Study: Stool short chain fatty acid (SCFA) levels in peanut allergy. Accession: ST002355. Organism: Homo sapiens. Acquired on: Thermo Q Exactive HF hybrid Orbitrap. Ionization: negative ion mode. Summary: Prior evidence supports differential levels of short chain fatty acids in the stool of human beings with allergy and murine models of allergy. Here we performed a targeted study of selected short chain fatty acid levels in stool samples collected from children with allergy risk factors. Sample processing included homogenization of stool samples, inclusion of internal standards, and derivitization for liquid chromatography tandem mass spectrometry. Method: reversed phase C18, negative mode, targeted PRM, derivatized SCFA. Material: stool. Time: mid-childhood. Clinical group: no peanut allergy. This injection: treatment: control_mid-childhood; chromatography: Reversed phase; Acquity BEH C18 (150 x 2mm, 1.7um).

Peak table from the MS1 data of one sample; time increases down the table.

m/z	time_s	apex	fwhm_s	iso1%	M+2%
414.8906	367	6.8e3	28	-	-
237.9561	367	5.9e3	7	-	-
323.9387	367	5.5e3	10	-	-
181.9263	367	5.1e3	8	-	-
389.1241	368	1.0e4	3	-	-
416.1432	368	9.3e3	3	-	-
204.9367	368	6.9e3	37	-	-
193.9318	368	4.8e3	3	-	-
339.9116	368	1.1e4	29	-	-
301.0310	368	7.9e3	19	-	-
421.1349	368	7.5e3	2	-	-
345.8647	368	5.6e3	10	-	-
214.9485	368	5.3e3	17	-	-
179.0344	368	8.1e3	7	-	-
169.0500	368	8.0e3	24	-	-
482.8126	368	5.1e3	4	-	-
154.0138	369	2.7e4	4	-	-
180.8129	369	7.6e3	15	-	-
362.9416	369	7.1e3	19	-	-
207.9841	369	7.4e3	10	-	-
282.8801	369	6.6e3	38	-	-
189.0165	369	5.2e3	12	-	-
199.8992	369	1.3e4	2	-	-
400.9102	369	6.7e3	3	-	-
369.9224	369	6.1e3	22	-	-
228.9941	369	5.9e3	5	-	-
168.9053	369	5.5e3	1	-	-
359.8531	369	5.3e3	3	-	-
458.8624	369	5.3e3	3	-	-
317.8927	369	5.1e3	6	-	-
158.0145	370	6.2e3	29	-	-
156.9150	370	4.9e3	17	-	-
271.9249	370	7.9e3	59	-	-
366.9313	370	7.7e3	55	-	-
159.8861	370	6.9e3	25	-	-
250.0472	370	1.0e4	4	-	-
385.9396	370	7.6e3	63	-	-
360.9749	370	7.3e3	62	-	-
377.8581	370	6.8e3	22	-	-
164.9986	370	6.5e3	42	-	-
363.8893	370	6.3e3	23	-	-
272.9446	370	5.6e3	6	-	-
162.9818	370	4.8e3	3	-	-
199.9210	370	4.7e3	2	-	-
232.7640	370	8.4e3	58	-	-
326.8549	370	6.4e3	22	-	-
308.9075	370	5.8e3	29	-	-
305.8611	370	5.2e3	6	-	-
153.9811	370	4.8e3	3	-	-
231.9556	370	4.7e3	11	-	-
199.8992	371	1.3e4	1	-	-
398.8872	371	5.5e3	10	-	-
256.9374	371	6.7e3	21	-	-
199.0972	371	6.6e3	4	-	-
240.9029	371	6.4e3	5	-	-
344.1104	371	6.0e3	2	-	-
240.9248	371	5.7e3	4	-	-
186.9335	371	5.6e3	5	-	-
241.1024	371	1.1e4	3	-	-
237.9077	371	6.5e3	4	-	-
423.8437	371	6.1e3	8	-	-
239.0537	371	4.7e3	2	-	-
310.8581	372	5.6e3	5	-	-
481.8774	372	5.5e3	8	-	-
356.8312	372	1.4e4	66	-	-
303.9504	372	5.5e3	1	-	-
377.8445	372	5.4e3	5	-	-
184.8892	372	5.4e3	3	-	-
160.9147	372	5.3e3	2	-	-
249.9051	372	6.0e3	9	-	-
423.0084	372	5.8e3	2	-	-
230.9000	372	5.1e3	3	-	-
200.1289	372	7.4e3	2	-	-
406.0923	372	5.4e3	1	-	-
352.1633	372	5.1e3	2	-	-
411.8820	372	4.9e3	5	-	-
180.9293	373	1.2e4	7	-	-
168.9054	373	6.6e3	3	-	-
238.0834	373	4.9e3	2	-	-
173.9257	373	7.5e3	37	-	-
215.0097	373	2.7e4	1	-	-
295.0510	373	1.2e4	2	-	-
210.9835	373	1.1e4	63	-	-
290.9496	373	4.9e3	6	-	-
174.9143	373	2.5e4	7	-	-
235.8620	373	1.5e4	19	-	-
199.8992	373	1.1e4	5	-	-
196.9466	373	1.1e4	27	-	-
420.8604	373	8.5e3	15	-	-
188.8872	373	5.6e3	40	-	-
188.9488	373	5.4e3	3	-	-
294.9152	373	5.2e3	7	-	-
456.8796	373	4.8e3	8	-	-
273.9236	374	1.0e4	64	-	-
391.9625	374	5.9e3	2	-	-
464.8793	374	5.6e3	4	-	-
270.9489	374	5.2e3	5	-	-
381.9335	374	5.2e3	2	-	-
248.8911	374	4.7e3	6	-	-
320.0641	374	1.4e4	3	-	-
276.9225	374	8.5e3	21	-	-
355.1088	374	8.4e3	2	-	-
295.9058	374	6.8e3	32	-	-
166.9427	374	6.4e3	5	-	-
400.9100	374	6.1e3	3	-	-
181.9264	374	6.0e3	3	-	-
447.9103	374	5.6e3	23	-	-
359.8532	374	4.9e3	3	-	-
210.9297	374	4.9e3	6	-	-
177.9517	374	6.9e3	15	-	-
325.0560	375	9.2e3	3	-	-
354.9672	375	8.0e3	3	-	-
353.9593	375	7.1e3	3	-	-
229.1082	375	5.8e3	3	-	-
168.9054	375	5.7e3	2	-	-
209.9188	375	5.4e3	22	-	-
194.9664	375	5.3e3	14	-	-
193.9318	375	5.0e3	8	-	-
356.9247	375	4.9e3	4	-	-
261.1347	375	7.9e3	20	-	-
296.8907	375	7.3e3	16	-	-
209.8336	375	7.0e3	37	-	-
441.8933	375	6.0e3	14	-	-
327.9074	375	5.5e3	2	-	-
168.9055	376	7.1e3	5	-	-
284.9548	376	5.6e3	11	-	-
226.9005	376	5.3e3	8	-	-
316.9066	376	8.3e3	22	-	-
234.7615	376	6.4e3	9	-	-
423.8435	376	6.2e3	2	-	-
237.9562	376	6.2e3	5	-	-
207.0509	376	5.2e3	2	-	-
174.9969	376	2.4e4	5	-	-
235.9911	376	1.5e4	5	-	-
181.0162	376	1.2e4	5	-	-
263.1503	376	8.7e3	42	-	-
345.8647	376	6.9e3	26	-	-
291.1104	376	6.8e3	3	-	-
243.0115	376	6.4e3	7	-	-
239.1230	376	5.3e3	20	-	-
226.9113	376	5.2e3	7	-	-
319.8893	376	5.0e3	2	-	-
298.8877	376	4.9e3	2	-	-
267.8483	376	7.9e3	61	-	-
207.9846	376	6.8e3	6	-	-
325.9069	376	6.2e3	23	-	-
298.1048	376	6.2e3	2	-	-
163.0394	376	5.8e3	11	-	-
174.9335	376	5.4e3	6	-	-
310.8581	376	5.3e3	1	-	-
458.8627	377	5.4e3	4	-	-
199.8992	377	1.2e4	2	-	-
400.9100	377	6.3e3	9	-	-
256.9374	377	5.5e3	25	-	-
249.0311	377	5.1e3	6	-	-
287.9131	377	5.0e3	10	-	-
224.8829	377	4.9e3	4	-	-
464.8792	377	5.1e3	2	-	-
183.9127	378	5.6e3	28	-	-
475.8606	378	5.2e3	10	-	-
387.8766	378	5.2e3	4	-	-
289.8907	378	5.2e3	4	-	-
308.8989	378	4.7e3	3	-	-
199.8990	378	1.2e4	5	-	-
365.8899	378	9.2e3	13	-	-
155.0706	378	6.0e3	40	-	-
184.8893	378	5.1e3	9	-	-
336.1684	378	7.5e3	2	-	-
272.9446	378	6.0e3	13	-	-
193.0502	378	4.9e3	3	-	-
287.0791	379	1.1e4	2	-	-
284.1417	379	7.0e3	3	-	-
384.8756	379	6.3e3	33	-	-
401.8830	379	5.0e3	6	-	-
228.9636	379	7.8e3	17	-	-
186.9335	379	6.1e3	4	-	-
322.1525	379	5.9e3	2	-	-
265.9281	379	4.8e3	4	-	-
332.9326	379	5.7e3	5	-	-
166.0134	379	5.7e3	5	-	-
197.8895	379	5.0e3	5	-	-
347.9427	379	4.8e3	2	-	-
156.9151	379	4.8e3	10	-	-
365.9026	380	6.7e3	6	-	-
219.8625	380	4.7e3	3	-	-
174.9146	380	2.4e4	11	-	-
482.8126	380	6.6e3	6	-	-
280.0078	380	5.5e3	6	-	-
294.9153	380	5.5e3	4	-	-
290.8738	380	5.2e3	10	-	-
458.8626	380	4.9e3	3	-	-
282.0736	380	2.6e4	3	-	-
370.8873	380	1.5e4	65	-	-
250.0472	380	5.8e3	1	-	-
290.9716	380	5.0e3	9	-	-
418.8467	380	4.8e3	11	-	-
334.8811	381	6.9e3	17	-	-
168.9053	381	6.9e3	2	-	-
181.9264	381	6.4e3	17	-	-
218.9633	381	7.6e3	11	-	-
